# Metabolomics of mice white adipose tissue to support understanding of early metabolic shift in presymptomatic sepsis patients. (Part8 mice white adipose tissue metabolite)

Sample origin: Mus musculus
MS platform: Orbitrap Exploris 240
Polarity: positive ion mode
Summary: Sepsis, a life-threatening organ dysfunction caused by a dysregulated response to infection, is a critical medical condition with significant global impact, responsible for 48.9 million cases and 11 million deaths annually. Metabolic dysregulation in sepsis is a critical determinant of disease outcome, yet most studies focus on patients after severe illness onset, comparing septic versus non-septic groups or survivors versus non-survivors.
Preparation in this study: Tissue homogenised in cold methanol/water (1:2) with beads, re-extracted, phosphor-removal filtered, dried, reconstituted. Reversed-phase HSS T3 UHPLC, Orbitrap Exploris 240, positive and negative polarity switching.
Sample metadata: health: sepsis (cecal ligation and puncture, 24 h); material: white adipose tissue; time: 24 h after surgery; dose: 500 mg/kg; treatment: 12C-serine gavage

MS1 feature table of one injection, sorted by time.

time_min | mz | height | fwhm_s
2.66 | 86.096 | 2.4e5 | 5
2.68 | 116.071 | 2.2e5 | 6
2.75 | 281.899 | 9.5e4 | 114
2.81 | 124.039 | 1.0e5 | 5
2.83 | 146.092 | 6.8e4 | 4
2.93 | 192.159 | 1.2e5 | 5
2.96 | 96.982 | 7.1e4 | 143
3.11 | 336.803 | 5.8e4 | 113
3.19 | 470.812 | 7.2e4 | 109
3.25 | 381.800 | 5.3e4 | 113
3.32 | 244.093 | 5.9e5 | 5
3.32 | 139.050 | 1.8e5 | 5
3.45 | 485.811 | 6.0e4 | 111
3.47 | 176.972 | 2.6e5 | 203
3.52 | 484.828 | 1.2e5 | 111
3.53 | 257.247 | 1.5e5 | 318
3.56 | 107.070 | 2.9e5 | 7
3.56 | 89.060 | 1.8e5 | 7
3.56 | 282.883 | 1.4e5 | 114
3.56 | 124.097 | 7.4e4 | 5
3.68 | 135.969 | 4.5e5 | 141
3.68 | 136.062 | 2.8e5 | 6
3.68 | 136.953 | 7.7e4 | 122
3.68 | 467.801 | 6.8e4 | 111
3.70 | 264.873 | 3.4e5 | 114
3.70 | 263.889 | 2.9e5 | 114
3.70 | 464.722 | 7.4e4 | 112
3.70 | 164.948 | 6.7e4 | 132
3.70 | 87.968 | 5.5e4 | 147
3.74 | 119.959 | 1.4e5 | 125
3.75 | 114.091 | 2.4e5 | 37
3.84 | 132.102 | 1.9e5 | 6
3.84 | 86.096 | 1.7e5 | 6
3.84 | 99.080 | 1.0e5 | 5
3.85 | 90.948 | 8.2e4 | 133
3.86 | 265.889 | 5.7e4 | 115
3.87 | 134.961 | 8.7e4 | 121
3.89 | 218.139 | 8.4e4 | 6
3.95 | 318.792 | 7.9e4 | 113
3.99 | 73.969 | 3.2e5 | 117
